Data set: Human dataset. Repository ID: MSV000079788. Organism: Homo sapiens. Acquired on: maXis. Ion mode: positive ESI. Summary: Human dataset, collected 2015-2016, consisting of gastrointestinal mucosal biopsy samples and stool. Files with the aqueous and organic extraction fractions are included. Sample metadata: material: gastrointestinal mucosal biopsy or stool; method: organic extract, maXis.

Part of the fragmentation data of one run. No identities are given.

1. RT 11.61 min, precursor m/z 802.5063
above 30% of base peak: [184.0686, 619.4477, 146.9770, 802.5061, 743.4324, 620.4521]
10-30%: [744.4404, 597.4639]
below 10%: [621.4543, 598.4654]

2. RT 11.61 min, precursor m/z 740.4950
above 30% of base peak: [599.4804, 600.4854, 184.0674]
10-30%: [146.9759, 263.2288, 738.5266, 306.2669, 601.4871, 337.2613]
below 10%: [683.4759]

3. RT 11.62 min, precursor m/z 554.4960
above 30% of base peak: [264.2604, 282.2708]
10-30%: [265.2632, 252.2610, 283.2726, 300.2762]
below 10%: [121.0948, 536.4835, 506.4733, 488.4704]

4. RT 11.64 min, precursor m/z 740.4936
above 30% of base peak: [599.4832, 600.4832]
10-30%: [184.0689, 601.4882, 738.5168, 123.1101, 265.2456]
below 10%: [135.1114, 151.1476, 146.9766]

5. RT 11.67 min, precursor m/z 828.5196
above 30% of base peak: [184.0672, 146.9768, 828.5172, 645.4597, 769.4460]
10-30%: [204.0800, 646.4628, 770.4487, 138.0493, 682.6047]

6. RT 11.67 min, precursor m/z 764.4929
above 30% of base peak: [184.0672]
10-30%: [623.4789, 185.0709, 339.2751, 337.2572, 624.4799]
below 10%: [265.2435, 762.5581, 625.4801, 186.0706]

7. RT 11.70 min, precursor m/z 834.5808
above 30% of base peak: [184.0706, 204.0835, 682.6169, 664.6065, 138.0524, 168.0622]
10-30%: [146.9794, 282.2736, 186.0727, 651.5151]

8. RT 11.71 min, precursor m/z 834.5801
above 30% of base peak: [184.0705, 204.0845]
10-30%: [664.6085, 138.0531, 282.2775, 168.0636, 186.0732, 682.6188, 665.6157, 834.5758]

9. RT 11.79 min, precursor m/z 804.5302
above 30% of base peak: [184.0699]
10-30%: [146.9784, 621.4689, 804.5300, 745.4579]
below 10%: [622.4714, 599.4874, 185.0728, 746.4609]

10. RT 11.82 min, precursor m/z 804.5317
above 30% of base peak: [184.0702, 146.9792]
10-30%: [621.4694, 804.5321, 745.4584, 622.4728]
below 10%: [599.4878, 746.4630, 185.0738]

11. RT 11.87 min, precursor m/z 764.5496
above 30% of base peak: [623.5262, 184.0814, 624.5309]
10-30%: [583.4921, 146.9880, 625.5376, 185.0865, 707.4838, 313.2857, 239.2475]

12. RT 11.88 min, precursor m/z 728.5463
above 30% of base peak: [184.0814, 146.9871, 669.4689]
10-30%: [728.5468, 545.4745, 523.4905, 546.4751]
below 10%: [670.4744, 584.5347, 339.3013]
